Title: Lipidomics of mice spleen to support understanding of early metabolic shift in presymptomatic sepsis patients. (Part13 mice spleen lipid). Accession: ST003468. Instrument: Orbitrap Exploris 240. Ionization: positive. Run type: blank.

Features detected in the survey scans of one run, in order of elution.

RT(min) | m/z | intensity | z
7.18 | 750.216 | 1.8e5 | -
7.19 | 299.062 | 5.4e5 | -
7.19 | 751.214 | 2.2e5 | -
7.19 | 528.411 | 1.8e5 | -
7.20 | 786.312 | 1.7e6 | 1
7.20 | 526.483 | 8.4e5 | -
7.20 | 776.289 | 8.2e5 | -
7.20 | 771.273 | 7.0e5 | -
7.20 | 355.070 | 6.4e5 | 1
7.20 | 359.029 | 5.9e5 | 1
7.20 | 785.285 | 5.4e5 | -
7.20 | 599.571 | 4.3e5 | -
7.20 | 446.120 | 2.8e5 | -
7.20 | 629.195 | 2.8e5 | -
7.20 | 227.450 | 2.2e5 | -
7.20 | 760.464 | 2.0e5 | -
7.20 | 350.254 | 1.6e5 | -
7.20 | 600.468 | 1.6e5 | -
7.20 | 447.118 | 1.5e5 | -
7.21 | 429.089 | 9.6e5 | 1
7.21 | 836.198 | 8.6e5 | -
7.21 | 837.199 | 7.9e5 | 1
7.21 | 684.204 | 2.8e5 | -
7.21 | 729.236 | 1.7e5 | -
7.21 | 418.880 | 1.7e5 | -
7.21 | 245.100 | 1.5e5 | -
7.21 | 464.131 | 1.4e5 | -
7.22 | 790.247 | 1.6e6 | -
7.22 | 792.247 | 1.1e6 | 1
7.22 | 758.276 | 4.3e5 | 1
7.22 | 820.280 | 2.7e5 | -
7.22 | 864.230 | 2.6e5 | -
7.22 | 652.147 | 2.4e5 | -
7.22 | 1210.815 | 2.2e5 | 1
7.22 | 268.978 | 2.2e5 | -
7.22 | 730.243 | 2.0e5 | -
7.22 | 285.010 | 1.7e5 | -
7.23 | 791.249 | 1.3e6 | -
7.23 | 765.191 | 1.2e6 | 1
7.23 | 203.081 | 3.3e5 | -
7.23 | 777.286 | 3.0e5 | -
7.23 | 519.139 | 2.5e5 | -
7.23 | 749.216 | 2.4e5 | -
7.23 | 660.490 | 1.7e5 | -
7.23 | 224.063 | 1.5e5 | -
7.23 | 716.438 | 1.5e5 | -
7.24 | 203.086 | 5.4e5 | -
7.24 | 816.263 | 5.1e5 | 1
7.24 | 520.139 | 2.2e5 | -
7.25 | 914.198 | 3.2e5 | -
7.25 | 839.197 | 2.8e5 | -
7.25 | 941.232 | 2.4e5 | -
7.25 | 968.261 | 2.3e5 | -
7.25 | 819.278 | 2.3e5 | -
7.25 | 865.232 | 2.2e5 | -
7.26 | 878.285 | 1.8e5 | -
7.26 | 855.248 | 1.6e5 | -
7.28 | 910.219 | 3.6e5 | 1
7.30 | 454.462 | 3.2e5 | 1
7.31 | 906.314 | 1.4e5 | 1
7.33 | 1000.268 | 3.1e5 | 1
7.39 | 862.287 | 5.3e5 | 1
7.44 | 625.588 | 1.6e5 | 1
7.46 | 552.499 | 2.6e5 | 1
7.49 | 540.535 | 1.7e6 | 1
7.51 | 659.528 | 4.6e5 | 1
7.52 | 680.480 | 2.0e5 | -
7.52 | 586.439 | 2.0e5 | 1
7.52 | 496.421 | 1.8e5 | -
7.53 | 819.265 | 1.2e6 | 1
7.53 | 258.098 | 1.7e5 | -
7.54 | 752.558 | 1.7e5 | -
7.54 | 327.201 | 1.5e5 | -
7.55 | 878.242 | 6.6e5 | -
7.55 | 915.197 | 2.5e5 | -
7.56 | 202.078 | 1.9e6 | 1
7.56 | 788.233 | 7.0e5 | 1
7.56 | 821.181 | 6.1e5 | 1
7.56 | 868.241 | 3.9e5 | -
7.56 | 203.086 | 3.7e5 | -
7.56 | 690.215 | 3.1e5 | 1
7.56 | 834.220 | 2.8e5 | 1
7.56 | 354.285 | 1.5e5 | -
7.57 | 879.243 | 7.0e5 | -
7.57 | 222.112 | 2.2e5 | -
7.57 | 452.395 | 1.6e5 | -
7.58 | 864.230 | 9.2e5 | 1
7.58 | 912.199 | 5.7e5 | 1
7.58 | 892.257 | 3.3e5 | -
7.58 | 859.128 | 3.1e5 | 1
7.58 | 822.171 | 2.7e5 | 1
7.58 | 910.222 | 2.4e5 | -
7.58 | 610.184 | 1.7e5 | -
7.58 | 974.166 | 1.7e5 | -
7.60 | 841.154 | 3.7e5 | 1
7.60 | 858.131 | 2.6e5 | -
7.60 | 424.363 | 2.0e5 | -
7.60 | 701.524 | 1.4e5 | -
7.61 | 893.258 | 4.1e5 | -
7.61 | 1062.230 | 2.3e5 | 1
